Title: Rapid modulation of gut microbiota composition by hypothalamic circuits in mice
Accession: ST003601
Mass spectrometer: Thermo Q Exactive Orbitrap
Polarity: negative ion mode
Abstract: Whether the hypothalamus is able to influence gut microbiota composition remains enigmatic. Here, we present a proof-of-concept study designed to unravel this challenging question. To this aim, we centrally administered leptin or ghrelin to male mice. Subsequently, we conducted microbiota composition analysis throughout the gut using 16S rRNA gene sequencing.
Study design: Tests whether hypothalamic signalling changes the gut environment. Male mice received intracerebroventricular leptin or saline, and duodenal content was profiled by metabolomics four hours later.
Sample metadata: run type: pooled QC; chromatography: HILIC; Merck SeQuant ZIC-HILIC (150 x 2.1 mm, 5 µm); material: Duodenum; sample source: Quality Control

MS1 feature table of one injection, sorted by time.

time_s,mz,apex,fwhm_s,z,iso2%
201,296.9818,2.5e5,13,-,-
201,308.1174,2.2e5,13,-,-
201,529.2827,1.9e5,10,-,-
201,334.1333,1.9e5,13,-,-
201,508.3285,1.9e5,16,-,-
201,155.8754,1.8e5,13,-,-
201,221.0126,1.6e5,16,-,-
201,294.1013,1.6e5,16,-,-
201,362.1646,1.5e5,16,-,-
201,166.0156,1.3e5,29,-,-
201,390.1595,1.2e5,19,-,-
201,139.0049,1.1e5,33,-,-
201,265.1477,1.1e5,13,-,-
201,79.9549,1.0e5,16,-,-
201,360.1490,9.3e4,13,-,-
201,116.9084,8.0e4,26,-,-
201,174.0241,6.7e4,32,-,-
201,182.9222,6.6e4,179,-,-
201,138.9719,6.1e4,19,-,-
201,91.0126,5.6e4,49,-,-
204,199.0731,9.4e5,13,-,-
204,247.0030,8.9e5,10,-,-
204,375.1664,7.3e5,13,1,-
204,214.0185,6.2e5,13,-,-
204,695.4680,4.1e5,23,1,-
204,133.0155,2.8e5,42,-,-
204,339.0546,2.7e5,10,-,-
204,159.0309,2.4e5,10,-,-
204,120.9978,2.1e5,13,-,-
204,91.9912,1.7e5,29,-,-
204,318.1018,1.4e5,10,-,-
204,122.9771,1.3e5,29,-,-
204,80.9655,1.3e5,23,-,-
204,94.0054,9.5e4,150,-,-
204,72.9932,8.4e4,16,-,-
204,100.0049,8.3e4,46,-,-
208,467.1923,8.2e5,13,1,-
208,685.3407,5.4e5,10,-,-
208,251.0521,3.8e5,16,-,-
208,241.0123,3.1e5,16,-,-
208,723.4984,2.6e5,23,1,18
208,210.0084,2.0e5,13,-,-
208,238.0214,1.7e5,26,-,-
208,218.0131,1.7e5,13,-,-
208,128.9843,1.2e5,33,-,-
208,406.1542,1.1e5,20,-,-
208,167.0394,1.0e5,13,-,-
208,243.0092,1.0e5,16,-,-
208,144.9929,1.0e5,29,-,-
208,259.0222,9.9e4,29,-,-
208,100.9346,7.8e4,95,-,-
208,165.0315,7.1e4,42,-,-
208,349.0027,5.8e4,26,-,-
208,178.0269,4.5e4,49,-,-
208,375.2753,4.1e4,42,-,-
208,85.0047,3.8e4,33,-,-
208,228.9024,3.1e4,23,-,-
211,68.9958,9.0e5,26,-,-
211,144.0677,3.9e5,13,-,-
211,116.0366,3.0e5,16,-,-
211,169.0516,3.0e5,36,-,-
211,170.0469,2.3e5,13,-,-
211,182.0234,2.3e5,13,-,-
211,196.0080,2.3e5,13,-,-
211,83.0255,1.7e5,42,-,-
211,697.4832,1.6e5,33,1,-
211,276.9887,1.3e5,20,-,-
211,263.0383,1.1e5,13,-,-
211,224.0337,1.0e5,13,-,-
211,101.0255,9.4e4,16,-,-
211,74.0249,7.5e4,13,-,-
211,160.9924,7.4e4,16,-,-
211,393.1951,6.4e4,20,-,-
211,191.9949,6.3e4,52,-,-
211,497.2026,6.3e4,13,-,-
211,114.9911,6.1e4,39,-,-
211,134.0506,2.6e4,16,-,-
214,164.9873,5.5e5,20,-,-
214,131.0362,5.1e5,26,-,-
214,239.0775,5.0e5,13,-,-
214,308.1537,3.1e5,20,1,-
214,113.0258,1.8e5,33,-,-
214,161.0467,1.2e5,49,-,-
214,229.0097,8.4e4,75,-,-
214,85.0300,8.3e4,20,-,-
214,336.1124,7.3e4,16,-,-
214,251.0409,7.1e4,39,-,-
214,203.0568,6.6e4,20,-,-
214,327.2334,5.9e4,36,-,-
214,128.0189,5.1e4,26,-,-
214,136.0528,5.1e4,29,-,-
214,136.0164,4.7e4,23,-,-
214,691.3222,4.4e4,46,-,-
214,88.0045,4.0e4,46,-,-
214,136.9716,3.5e4,33,-,-
214,89.0476,3.3e4,36,-,-
214,158.0581,3.0e4,33,-,-
217,209.0421,9.4e5,16,1,-
217,296.0810,2.8e5,13,-,-
217,850.3693,1.9e5,16,-,-
